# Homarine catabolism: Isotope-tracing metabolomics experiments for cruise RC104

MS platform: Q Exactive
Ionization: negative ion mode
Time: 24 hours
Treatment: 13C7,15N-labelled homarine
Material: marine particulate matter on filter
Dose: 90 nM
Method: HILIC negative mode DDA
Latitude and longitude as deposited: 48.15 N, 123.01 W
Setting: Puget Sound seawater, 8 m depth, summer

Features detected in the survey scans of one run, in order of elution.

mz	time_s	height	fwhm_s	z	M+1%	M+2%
214.933	1187	4.2e4	338	-	-	-
240.946	1187	1.1e4	12	-	-	-
97.003	1187	1.1e4	17	-	-	-
235.121	1188	4.7e4	7	-	-	-
293.176	1188	3.1e4	10	-	-	-
61.026	1188	2.5e4	110	-	-	-
121.028	1188	2.5e4	14	-	-	-
256.236	1188	2.5e4	28	-	-	-
262.901	1188	2.4e4	43	-	-	-
136.939	1188	2.2e4	17	-	-	-
156.938	1188	1.8e4	124	-	-	-
215.993	1188	1.7e4	98	-	-	-
119.035	1188	1.1e4	17	-	-	-
211.912	1189	7.5e4	10	-	-	-
212.236	1189	4.3e4	10	-	-	-
212.238	1189	4.0e4	13	-	-	-
61.998	1189	3.9e4	19	-	-	-
61.036	1189	2.6e4	26	-	-	-
265.910	1190	1.7e4	25	-	-	-
295.887	1190	1.7e4	24	-	-	-
211.066	1190	1.2e4	6	-	-	-
115.029	1192	1.6e4	23	-	-	-
232.083	1192	1.5e4	14	-	-	-
162.030	1192	1.2e4	60	-	-	-
177.041	1192	1.2e4	18	-	-	-
211.279	1193	4.1e4	15	-	-	-
96.976	1193	3.7e4	171	-	-	-
123.668	1193	1.1e4	69	-	-	-
116.019	1194	2.1e4	15	-	-	-
270.065	1194	1.9e4	75	-	-	-
157.011	1194	1.7e4	20	-	-	-
71.013	1194	1.3e4	15	-	-	-
157.051	1196	7.1e4	18	-	-	-
150.958	1196	5.2e4	146	-	-	-
123.038	1196	1.2e4	35	-	-	-
212.018	1198	3.1e4	31	-	-	-
115.014	1200	1.7e4	38	-	-	-
123.030	1200	1.6e4	33	-	-	-
306.900	1200	1.3e4	35	-	-	-
237.124	1201	1.3e4	16	-	-	-
190.061	1201	1.2e4	17	-	-	-
121.028	1202	2.9e4	11	-	-	-
338.896	1202	1.9e4	118	-	-	-
122.023	1202	1.5e4	85	-	-	-
264.943	1204	2.0e4	130	-	-	-
172.916	1204	1.2e4	32	-	-	-
316.894	1204	1.2e4	12	-	-	-
61.036	1206	3.9e4	20	-	-	-
254.912	1206	1.8e4	29	-	-	-
125.071	1206	1.5e4	110	-	-	-
275.891	1206	1.3e4	22	-	-	-
241.923	1208	2.8e4	9	-	-	-
275.409	1209	1.3e4	9	-	-	-
62.993	1209	1.2e4	26	-	-	-
303.875	1210	1.2e4	12	-	-	-
180.957	1211	5.3e4	332	-	-	-
107.037	1211	2.9e4	87	-	-	-
185.082	1211	2.4e4	12	-	-	-
203.057	1211	1.7e4	12	-	-	-
112.050	1211	1.7e4	33	-	-	-
137.054	1211	1.6e4	29	-	-	-
147.055	1211	1.5e4	30	-	-	-
97.003	1211	1.3e4	11	-	-	-
135.038	1211	1.3e4	28	-	-	-
167.057	1211	1.2e4	33	-	-	-
211.279	1213	3.9e4	13	-	-	-
203.928	1213	1.8e4	47	-	-	-
282.898	1213	1.6e4	15	-	-	-
108.044	1213	1.5e4	29	-	-	-
108.032	1213	1.5e4	18	-	-	-
218.068	1213	1.2e4	22	-	-	-
121.028	1214	2.5e4	11	-	-	-
264.910	1214	1.6e4	39	-	-	-
90.932	1214	1.3e4	8	-	-	-
248.965	1214	1.2e4	54	-	-	-
274.922	1216	1.5e4	98	-	-	-
262.912	1216	1.3e4	21	-	-	-
316.901	1217	2.0e4	27	-	-	-
121.059	1217	1.2e4	21	-	-	-
238.948	1218	4.0e4	93	-	-	-
212.132	1218	3.3e4	20	-	-	-
158.071	1218	1.7e4	22	-	-	-
136.978	1218	1.3e4	33	-	-	-
199.956	1218	1.1e4	34	-	-	-
92.974	1220	1.9e4	10	-	-	-
261.913	1220	1.7e4	6	-	-	-
139.014	1220	1.5e4	17	-	-	-
256.911	1220	1.5e4	10	-	-	-
137.071	1220	1.1e4	17	-	-	-
61.115	1221	9.0e4	19	-	-	-
194.969	1221	1.2e4	22	-	-	-
157.011	1222	1.7e4	13	-	-	-
217.072	1222	1.7e4	18	-	-	-
84.044	1222	1.7e4	16	-	-	-
164.065	1222	1.5e4	13	-	-	-
96.019	1222	1.4e4	18	-	-	-
119.035	1222	1.3e4	21	-	-	-
135.055	1223	3.6e4	24	-	-	-
340.916	1223	1.6e4	18	-	-	-
225.089	1223	1.5e4	43	-	-	-
